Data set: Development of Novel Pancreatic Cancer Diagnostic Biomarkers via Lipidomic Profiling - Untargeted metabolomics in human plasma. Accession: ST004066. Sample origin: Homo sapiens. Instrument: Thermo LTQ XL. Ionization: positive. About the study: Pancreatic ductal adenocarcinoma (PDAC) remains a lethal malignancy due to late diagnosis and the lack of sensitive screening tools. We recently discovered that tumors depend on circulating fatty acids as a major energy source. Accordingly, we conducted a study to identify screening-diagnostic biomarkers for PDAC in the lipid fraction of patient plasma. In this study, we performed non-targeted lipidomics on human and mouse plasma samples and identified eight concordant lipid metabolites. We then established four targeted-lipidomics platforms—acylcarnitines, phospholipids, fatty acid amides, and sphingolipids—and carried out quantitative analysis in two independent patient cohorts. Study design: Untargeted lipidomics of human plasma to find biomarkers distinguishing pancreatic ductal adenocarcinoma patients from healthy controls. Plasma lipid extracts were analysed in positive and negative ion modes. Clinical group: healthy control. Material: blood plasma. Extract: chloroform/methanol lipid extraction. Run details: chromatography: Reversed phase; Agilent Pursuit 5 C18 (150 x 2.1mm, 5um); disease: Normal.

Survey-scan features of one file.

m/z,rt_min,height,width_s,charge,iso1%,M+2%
371.313,4.94,3.7e5,2,-,-,-
326.340,4.95,1.3e7,4,1,22,-
280.262,4.98,7.4e5,2,-,-,-
282.278,5.00,8.9e5,17,-,-,-
270.278,5.03,4.6e6,4,1,17,-
298.309,5.03,1.5e7,4,1,20,-
320.291,5.03,1.9e6,3,-,-,-
352.356,5.06,1.0e6,4,-,-,-
312.325,5.07,1.2e6,4,-,-,-
340.355,5.07,6.1e5,3,-,-,-
205.085,5.08,4.3e5,2,-,-,-
281.171,5.11,5.7e5,10,-,-,-
407.383,5.11,2.3e6,13,-,-,-
360.322,5.15,3.5e6,5,1,25,-
338.340,5.16,1.6e7,5,1,24,-
457.339,5.16,2.9e6,6,-,-,-
435.357,5.17,2.2e7,5,1,26,3
323.233,5.17,2.0e6,5,-,-,-
98.983,5.17,1.3e6,5,-,-,-
211.108,5.17,7.7e5,3,-,-,-
458.342,5.18,7.0e5,4,-,-,-
340.355,5.24,4.9e6,5,1,21,-
362.337,5.25,9.7e5,3,-,-,-
366.321,5.26,1.2e6,5,-,-,-
284.293,5.27,4.5e7,5,1,20,2
391.282,5.28,5.8e5,21,-,-,-
205.085,5.28,5.3e5,27,-,-,-
122.125,5.32,7.0e5,67,-,-,-
280.161,5.32,4.3e5,3,-,-,-
135.101,5.32,5.3e5,48,-,-,-
298.309,5.34,1.1e6,5,-,-,-
149.022,5.35,6.0e5,31,-,-,-
354.371,5.36,5.0e5,2,-,-,-
340.319,5.37,6.5e5,7,-,-,-
301.139,5.41,1.3e6,31,-,-,-
280.161,5.41,3.7e5,8,-,-,-
209.051,5.41,3.6e5,27,-,-,-
195.035,5.41,3.4e5,9,-,-,-
400.340,5.42,7.9e5,19,-,-,-
281.171,5.42,7.7e5,31,-,-,-
372.291,5.42,6.6e5,11,-,-,-
425.361,5.51,3.8e5,6,-,-,-
242.283,5.53,7.3e6,15,1,17,-
308.293,5.53,1.6e6,4,-,-,-
298.309,5.55,5.3e5,2,-,-,-
429.371,5.60,2.6e6,4,1,27,-
469.363,5.60,5.8e5,3,-,-,-
586.435,5.60,4.6e5,3,-,-,-
396.418,5.64,4.2e5,4,-,-,-
258.278,5.64,2.9e7,26,1,18,-
391.282,5.64,3.0e5,3,-,-,-
260.284,5.68,4.1e5,11,-,-,-
195.035,5.70,3.1e5,10,-,-,-
675.541,5.73,1.7e6,5,1,42,-
426.356,5.78,5.9e5,20,-,-,-
701.556,5.82,1.4e6,6,1,42,-
312.325,5.85,5.1e5,4,-,-,-
442.352,5.86,2.1e6,5,1,25,-
494.564,5.94,1.1e6,19,1,32,-
149.022,5.94,3.3e5,13,-,-,-
209.050,5.94,3.0e5,24,-,-,-
195.035,5.95,2.8e5,21,-,-,-
205.085,5.97,2.6e5,10,-,-,-
730.536,5.98,4.5e5,4,-,-,-
185.092,5.98,3.1e5,22,-,-,-
689.557,6.01,4.2e5,5,-,-,-
199.168,6.01,2.2e5,6,-,-,-
756.551,6.06,3.3e5,3,-,-,-
83.046,6.06,2.3e5,12,-,-,-
780.550,6.14,7.2e5,6,1,47,-
104.114,6.20,2.4e5,31,-,-,-
782.567,6.23,4.4e5,7,1,51,-
663.450,6.28,1.1e6,5,1,48,-
703.571,6.29,3.4e6,4,1,40,10
807.569,6.36,3.4e5,8,-,-,-
806.565,6.38,6.7e5,8,-,-,-
259.281,6.41,2.8e5,13,-,-,-
379.352,6.42,2.0e6,6,1,23,-
199.168,6.42,9.5e4,17,-,-,-
431.386,6.43,2.7e5,7,-,-,-
782.567,6.49,1.0e6,6,1,43,11
272.293,6.52,9.7e4,4,-,-,-
808.581,6.53,8.4e4,5,-,-,-
758.566,6.59,1.4e6,10,1,47,12
258.278,6.73,1.7e6,11,1,17,-
83.046,6.73,3.1e5,10,-,-,-
185.092,6.73,2.7e5,10,-,-,-
143.045,6.73,1.8e5,10,-,-,-
195.035,6.73,1.4e5,5,-,-,-
209.050,6.74,1.8e5,12,-,-,-
429.370,6.77,2.7e5,6,-,-,-
808.581,6.78,1.8e5,4,-,-,-
260.192,6.87,1.4e5,15,-,-,-
452.480,6.88,4.0e5,4,-,-,-
301.139,6.88,3.4e5,4,-,-,-
281.171,6.88,2.3e5,12,-,-,-
149.022,6.88,2.0e5,2,-,-,-
784.581,6.90,1.6e6,5,1,47,-
792.586,6.91,3.0e5,3,-,-,-
61.064,6.92,3.3e6,11,-,-,-
810.597,6.92,5.0e5,6,1,60,-
818.602,6.92,2.9e5,2,-,-,-
369.349,6.94,3.6e6,5,1,29,-
742.570,6.94,1.2e6,5,1,48,-
768.587,6.97,2.3e6,5,1,49,14
772.581,6.97,5.5e5,5,1,49,-
279.158,7.00,9.2e5,5,-,-,-
794.602,7.00,5.7e5,4,1,54,-
301.139,7.00,3.3e5,3,-,-,-
272.293,7.01,3.5e5,16,-,-,-
195.035,7.05,1.2e5,3,-,-,-
731.602,7.06,3.1e5,6,1,50,-
834.597,7.06,2.5e5,7,1,48,-
104.114,7.06,2.0e5,28,-,-,-
734.566,7.06,1.7e5,5,-,-,-
760.582,7.16,1.2e6,8,1,47,11
199.168,7.18,9.7e4,5,-,-,-
185.092,7.21,3.3e5,10,-,-,-
143.045,7.23,2.5e5,10,-,-,-
115.014,7.23,1.3e5,5,-,-,-
810.596,7.25,4.3e5,8,1,52,-
281.171,7.31,1.8e5,8,-,-,-
301.139,7.31,1.7e5,8,-,-,-
786.596,7.41,1.1e6,11,1,47,13
185.092,7.52,4.0e5,9,-,-,-
143.045,7.52,3.1e5,8,-,-,-
421.399,7.53,2.5e5,5,-,-,-
83.046,7.54,2.3e5,7,-,-,-
272.293,7.55,3.3e5,10,-,-,-
157.083,7.55,2.7e5,8,-,-,-
301.139,7.56,7.9e5,7,-,-,-
281.171,7.56,5.6e5,8,-,-,-
205.085,7.56,2.5e5,4,-,-,-
813.616,7.67,2.3e5,7,-,-,-
812.613,7.71,4.8e5,10,-,-,-
480.512,7.76,2.0e6,8,1,33,-
259.189,7.78,2.0e6,35,1,15,-
636.553,7.78,4.9e5,5,-,-,-
149.022,7.78,4.6e5,15,-,-,-
279.158,7.79,1.6e6,16,-,-,-
259.281,7.79,3.6e5,13,-,-,-
205.085,7.80,3.0e5,13,-,-,-
258.278,7.83,2.0e6,18,-,-,-
391.282,7.83,3.0e5,7,-,-,-
260.192,7.83,2.8e5,5,-,-,-
482.951,7.94,4.0e5,51,-,-,-
759.635,7.97,3.7e5,8,-,-,-
270.314,8.03,3.8e6,17,1,19,-
83.046,8.03,3.1e5,16,-,-,-
788.613,8.08,3.6e5,9,-,-,-
811.665,8.20,3.3e5,7,-,-,-
260.192,8.34,2.6e5,11,-,-,-
286.309,8.39,2.0e7,39,1,19,2
391.282,8.39,2.9e5,5,-,-,-
205.085,8.43,3.3e5,22,-,-,-
83.046,8.47,3.5e5,11,-,-,-
391.282,8.60,3.0e5,9,-,-,-
149.022,8.63,3.8e5,33,-,-,-
647.456,8.67,6.0e5,9,-,-,-
135.101,8.72,3.9e5,83,-,-,-
508.543,8.79,3.6e6,11,1,39,-
83.046,8.81,4.1e5,9,-,-,-
279.158,8.81,1.7e6,50,-,-,-
301.139,8.90,2.2e6,44,1,17,-
281.171,8.90,1.3e6,43,-,-,-
149.022,8.90,4.2e5,14,-,-,-
258.278,8.92,3.2e6,44,1,16,-
83.046,8.98,4.1e5,6,-,-,-
463.445,9.00,7.3e6,8,1,28,-
813.681,9.13,5.0e5,12,1,48,-
787.664,9.13,4.2e5,10,1,50,-
369.349,9.22,2.3e5,4,-,-,-
260.192,9.26,2.6e5,11,-,-,-
391.282,9.34,2.8e5,9,-,-,-
369.350,9.44,4.3e5,23,-,-,-
391.282,9.66,3.1e5,21,-,-,-
205.085,9.90,3.3e5,43,-,-,-
286.309,9.95,7.6e6,76,1,19,-
536.574,10.10,1.7e6,15,1,40,-
157.083,10.22,6.0e5,78,-,-,-
122.125,10.31,3.7e5,7,-,-,-
259.281,10.35,6.1e5,67,-,-,-
258.278,10.38,3.6e6,67,-,-,-
135.101,10.45,3.2e5,13,-,-,-
100.998,10.62,3.0e5,8,-,-,-
413.264,10.75,3.1e5,6,-,-,-
100.998,10.79,2.8e5,3,-,-,-
100.998,10.87,3.0e5,5,-,-,-
158.963,10.99,3.2e5,5,-,-,-
158.963,11.13,3.3e5,19,-,-,-
157.061,11.16,3.4e5,3,-,-,-
205.085,11.22,3.8e5,34,-,-,-
413.264,11.23,3.9e5,57,-,-,-
391.282,11.23,3.7e5,62,-,-,-
314.340,11.24,3.0e5,5,-,-,-
205.085,11.36,3.6e5,15,-,-,-
122.125,11.46,3.2e5,6,-,-,-
158.963,11.57,3.0e5,7,-,-,-
122.125,11.58,3.4e5,3,-,-,-
209.051,11.59,7.7e5,488,-,-,-
